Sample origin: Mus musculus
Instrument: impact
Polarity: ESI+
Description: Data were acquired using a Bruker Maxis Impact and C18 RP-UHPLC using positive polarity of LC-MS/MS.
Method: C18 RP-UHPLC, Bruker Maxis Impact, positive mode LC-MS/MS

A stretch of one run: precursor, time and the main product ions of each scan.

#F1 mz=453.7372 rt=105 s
No.,Peak m/z,rel_int
1,120.0790,999
2,121.0814,109
3,129.0630,87
4,129.1003,140
5,195.0731,57
6,215.1363,65
7,226.1169,108
8,233.1659,185
9,234.1610,56
10,240.0974,128
11,244.1268,75
12,261.1544,146
13,371.2045,65
14,372.1864,90

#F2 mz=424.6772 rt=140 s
No.,Peak m/z,rel_int
1,84.0430,70
2,86.0952,128
3,91.0525,74
4,119.0474,108
5,120.0791,350
6,129.1025,118
7,136.0734,999
8,137.0773,82
9,166.0826,92
10,173.1263,130
11,217.0803,108
12,217.1182,68
13,230.1499,87
14,245.0786,173

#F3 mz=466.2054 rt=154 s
No.,Peak m/z,rel_int
1,102.0538,76
2,119.0474,110
3,120.0793,206
4,129.1003,81
5,130.0844,63
6,136.0737,999
7,137.0773,84
8,147.1111,97
9,231.1102,66
10,249.1214,159
11,258.1421,70
12,265.1153,99
13,277.1159,76
14,363.1865,90

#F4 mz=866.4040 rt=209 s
No.,Peak m/z,rel_int
1,120.0793,50
2,159.0892,63
3,261.1220,43
4,263.1014,49
5,320.1227,39
6,333.1903,166
7,334.1934,36
8,376.1487,67
9,433.1709,75
10,434.2395,35
11,491.2607,106
12,516.2081,49
13,534.2197,61
14,866.4053,999

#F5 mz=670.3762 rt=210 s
No.,Peak m/z,rel_int
1,155.0793,159
2,185.1637,150
3,199.1054,193
4,213.1578,197
5,227.1003,336
6,270.1065,899
7,341.1806,418
8,358.1965,938
9,369.1756,494
10,371.2275,176
11,441.2339,183
12,459.2446,214
13,500.2707,999
14,501.2744,276

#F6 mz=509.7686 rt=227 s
No.,Peak m/z,rel_int
1,110.0696,304
2,120.0789,710
3,136.0733,596
4,166.0598,142
5,192.1008,183
6,201.1191,144
7,207.1222,158
8,229.1127,131
9,235.1166,522
10,237.1219,999
11,257.1380,191
12,279.1701,155
13,285.1326,204
14,382.1856,162

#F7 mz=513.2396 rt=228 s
No.,Peak m/z,rel_int
1,110.0696,332
2,120.0793,304
3,136.0738,657
4,166.0594,169
5,174.0899,129
6,192.1001,201
7,207.1230,174
8,215.1367,148
9,235.1170,542
10,237.1212,999
11,238.1241,153
12,257.1382,197
13,285.1333,200
14,382.1863,190

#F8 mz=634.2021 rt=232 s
No.,Peak m/z,rel_int
1,86.0956,36
2,136.0741,41
3,199.1787,144
4,201.1218,39
5,219.1458,39
6,227.1738,227
7,229.1525,98
8,326.2415,66
9,344.1804,34
10,518.2259,43
11,536.2350,999
12,537.2390,309
13,538.2381,108
14,554.2465,63

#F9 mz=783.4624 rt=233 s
No.,Peak m/z,rel_int
1,270.1068,403
2,271.1095,60
3,341.1807,220
4,369.1758,373
5,370.1790,68
6,482.2596,56
7,500.2713,999
8,501.2735,279
9,553.3002,72
10,613.3538,68
11,624.3728,59
12,652.3655,124
13,653.3708,48
14,783.4611,348

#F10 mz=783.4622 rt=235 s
No.,Peak m/z,rel_int
1,270.1072,430
2,271.1086,51
3,272.1165,56
4,341.1799,271
5,342.1852,62
6,369.1760,449
7,370.1800,77
8,500.2720,999
9,501.2741,249
10,553.3007,52
11,613.3554,83
12,624.3698,73
13,652.3665,103
14,783.4616,366

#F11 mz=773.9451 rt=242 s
No.,Peak m/z,rel_int
1,126.0200,341
2,319.2409,40
3,337.2514,191
4,338.2563,52
5,355.2630,146
6,356.2662,47
7,462.2668,503
8,463.2700,152
9,464.2681,40
10,480.2771,999
11,481.2806,303
12,482.2792,82
13,498.2874,112
14,499.2906,35

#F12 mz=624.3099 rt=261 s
No.,Peak m/z,rel_int
1,110.0694,11
2,185.1631,12
3,247.1094,27
4,331.9521,11
5,393.9698,21
6,413.9757,16
7,415.9713,17
8,455.9865,25
9,475.9933,23
10,477.9890,43
11,540.0053,110
12,541.0090,13
13,558.0161,40
14,622.0287,999

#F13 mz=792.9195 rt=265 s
No.,Peak m/z,rel_int
1,337.2515,206
2,338.2552,84
3,462.2663,999
4,463.2689,305
5,464.2676,110
6,480.2730,149
7,498.2877,89
8,500.2137,375
9,501.2185,72
10,518.2233,105
11,538.2779,242
12,539.2800,60
13,554.2492,97
14,560.2609,95

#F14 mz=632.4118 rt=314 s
No.,Peak m/z,rel_int
1,213.1610,21
2,245.1506,41
3,337.2513,41
4,355.2621,999
5,356.2656,248
6,357.2691,39
7,373.2716,139
8,374.2786,32
9,429.2324,40
10,447.2407,229
11,448.2447,58
12,465.2507,480
13,466.2552,136
14,483.2628,71

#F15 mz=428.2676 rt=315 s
No.,Peak m/z,rel_int
1,119.0832,80
2,133.1014,68
3,147.1149,56
4,151.0734,54
5,159.1151,83
6,171.1146,56
7,213.1610,100
8,227.1778,58
9,245.1517,78
10,247.1664,61
11,254.2018,54
12,355.2609,999
13,356.2647,268
14,411.2211,61

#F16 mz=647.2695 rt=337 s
No.,Peak m/z,rel_int
1,190.0885,104
2,205.0916,70
3,255.1192,63
4,286.1279,77
5,299.1387,999
6,300.1408,252
7,301.1159,57
8,327.1328,68
9,347.1591,45
10,413.1718,56
11,441.1667,112
12,443.1820,87
13,469.3254,63
14,647.2706,412

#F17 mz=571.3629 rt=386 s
No.,Peak m/z,rel_int
1,175.0739,91
2,215.0685,29
3,216.0766,237
4,217.0843,999
5,218.0869,203
6,245.0800,23
7,247.0953,520
8,248.0996,108
9,273.0745,45
10,275.0939,27
11,291.0847,363
12,292.0873,83
13,496.3558,405
14,497.3580,152

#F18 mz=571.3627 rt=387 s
No.,Peak m/z,rel_int
1,151.0725,56
2,175.0742,50
3,216.0757,262
4,217.0834,999
5,218.0864,157
6,247.0958,629
7,248.0968,93
8,257.0776,42
9,291.0859,347
10,292.0859,75
11,293.0943,44
12,496.3567,547
13,497.3580,192
14,498.3516,42

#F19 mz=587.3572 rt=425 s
No.,Peak m/z,rel_int
1,175.0745,45
2,216.0760,265
3,217.0834,999
4,218.0882,189
5,247.0948,534
6,248.0994,146
7,273.0734,72
8,291.0843,462
9,292.0902,65
10,494.3368,111
11,495.3438,51
12,512.3495,492
13,513.3522,240
14,514.3564,37

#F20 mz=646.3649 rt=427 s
No.,Peak m/z,rel_int
1,469.3294,999
2,470.3308,272
3,471.3340,56
4,644.0178,53
5,646.3619,48

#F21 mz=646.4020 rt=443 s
No.,Peak m/z,rel_int
1,165.0895,42
2,166.0905,10
3,181.0107,10
4,199.0200,84
5,468.3553,15
6,469.3650,999
7,470.3690,306
8,471.3721,56
9,472.3766,11
10,627.3879,24
11,646.4026,73

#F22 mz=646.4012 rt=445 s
No.,Peak m/z,rel_int
1,165.0891,17
2,199.0182,74
3,469.3661,999
4,470.3708,261
5,471.3703,66
6,627.3869,39
7,644.0080,21
8,646.4051,67

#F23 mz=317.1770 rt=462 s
No.,Peak m/z,rel_int
1,110.9735,64
2,146.9948,47
3,245.1044,49
4,279.1253,49
5,317.1786,999

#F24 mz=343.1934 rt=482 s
No.,Peak m/z,rel_int
1,146.9946,52
2,151.0009,36
3,211.0660,41
4,229.0717,51
5,263.0966,45
6,281.1024,39
7,343.1933,999

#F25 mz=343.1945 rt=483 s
No.,Peak m/z,rel_int
1,110.9741,42
2,263.0932,37
3,343.1934,999

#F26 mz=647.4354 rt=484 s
No.,Peak m/z,rel_int
1,343.1930,999
2,344.1972,208
3,345.2008,29
4,345.2339,29
5,346.2475,17
6,349.2076,21
7,361.2042,295
8,362.2084,54

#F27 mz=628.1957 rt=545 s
No.,Peak m/z,rel_int
1,223.0607,481
2,225.0425,215
3,226.0385,121
4,281.0507,107
5,285.0066,531
6,299.0603,470
7,300.0616,120
8,301.0552,122
9,355.0695,999
10,356.0680,384
11,357.0647,129
12,359.0266,225
13,360.0285,111
14,371.1038,122
